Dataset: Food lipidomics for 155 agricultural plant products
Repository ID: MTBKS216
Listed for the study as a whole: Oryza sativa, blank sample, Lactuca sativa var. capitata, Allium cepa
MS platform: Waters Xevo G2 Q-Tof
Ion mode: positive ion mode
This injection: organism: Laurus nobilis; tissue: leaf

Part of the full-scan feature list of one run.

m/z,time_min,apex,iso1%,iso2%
385.274,1.09,1.2e3,-,-
465.299,1.09,1.2e3,-,-
145.098,1.09,7.6e2,-,-
455.316,1.09,5.6e2,-,-
450.308,1.09,5.5e2,-,-
399.252,1.09,5.2e2,-,-
251.164,1.09,4.3e2,-,-
425.267,1.10,1.4e3,-,-
451.322,1.10,1.0e3,-,-
303.228,1.10,8.4e2,-,-
190.956,1.10,7.8e2,-,-
175.147,1.10,7.1e2,-,-
163.079,1.10,5.3e2,-,-
247.131,1.10,4.4e2,-,-
532.362,1.10,3.8e2,-,-
297.197,1.10,1.1e3,-,-
220.178,1.10,8.3e2,-,-
179.069,1.11,1.0e3,-,-
401.270,1.11,9.4e2,-,-
171.148,1.11,8.5e2,-,-
149.931,1.11,8.2e2,-,-
433.305,1.11,7.7e2,-,-
501.309,1.11,5.2e2,-,-
197.130,1.11,5.0e2,-,-
476.303,1.11,4.2e2,-,-
216.146,1.11,3.9e2,-,-
147.925,1.11,9.1e2,-,-
560.386,1.11,6.2e2,-,-
205.158,1.11,4.5e2,-,-
163.111,1.11,4.0e2,-,-
287.202,1.11,3.8e2,-,-
182.981,1.12,5.5e2,-,-
369.276,1.12,6.2e2,-,-
391.264,1.12,6.0e2,-,-
452.321,1.12,5.5e2,-,-
484.321,1.12,1.3e3,-,-
780.471,1.12,8.9e2,-,-
397.247,1.13,5.9e2,-,-
204.186,1.13,4.9e2,-,-
778.451,1.13,4.8e2,-,-
147.118,1.13,4.8e2,-,-
368.269,1.13,8.7e2,-,-
437.308,1.13,4.4e2,-,-
468.318,1.13,3.8e2,-,-
200.149,1.13,3.8e2,-,-
426.266,1.13,3.8e2,-,-
365.247,1.14,1.5e3,19,-
147.932,1.14,9.1e2,-,-
502.352,1.14,8.7e2,-,-
220.172,1.14,6.0e2,-,-
241.212,1.14,4.6e2,-,-
205.192,1.14,4.3e2,-,-
297.193,1.14,1.8e3,-,-
518.352,1.14,7.9e2,-,-
234.161,1.14,7.3e2,-,-
502.364,1.14,3.8e2,-,-
433.302,1.15,7.2e2,-,-
170.127,1.15,6.4e2,-,-
514.322,1.15,5.5e2,-,-
447.284,1.15,4.7e2,-,-
449.308,1.15,7.9e2,41,-
159.120,1.15,7.2e2,-,-
190.961,1.15,7.1e2,-,-
171.152,1.15,4.6e2,-,-
485.312,1.15,4.5e2,-,-
451.317,1.16,1.9e3,-,-
425.257,1.16,9.2e2,-,-
299.200,1.16,5.6e2,-,-
251.168,1.16,5.5e2,-,-
486.358,1.16,4.7e2,-,-
485.340,1.16,4.5e2,-,-
514.313,1.16,4.5e2,-,-
207.171,1.16,6.6e2,-,-
182.985,1.16,5.3e2,-,-
451.323,1.16,1.3e3,-,-
487.336,1.16,7.8e2,-,-
433.310,1.16,6.7e2,-,-
197.134,1.16,6.4e2,-,-
327.163,1.16,5.7e2,-,-
149.133,1.16,4.4e2,-,-
381.245,1.17,6.0e2,-,-
205.159,1.17,4.2e2,-,-
467.311,1.17,1.3e3,-,-
485.324,1.17,7.7e2,-,-
220.182,1.17,4.6e2,-,-
503.333,1.17,4.4e2,-,-
523.307,1.17,3.8e2,-,-
385.268,1.18,1.1e3,-,-
465.288,1.18,8.0e2,-,-
189.160,1.18,5.0e2,-,-
151.114,1.18,4.1e2,-,-
503.354,1.18,4.0e2,-,-
437.298,1.18,3.8e2,-,-
502.343,1.18,1.4e3,-,-
235.167,1.18,1.2e3,-,-
780.462,1.18,7.9e2,-,-
197.130,1.19,6.4e2,-,-
534.342,1.19,6.1e2,-,-
303.229,1.19,4.3e2,-,-
216.148,1.19,4.0e2,-,-
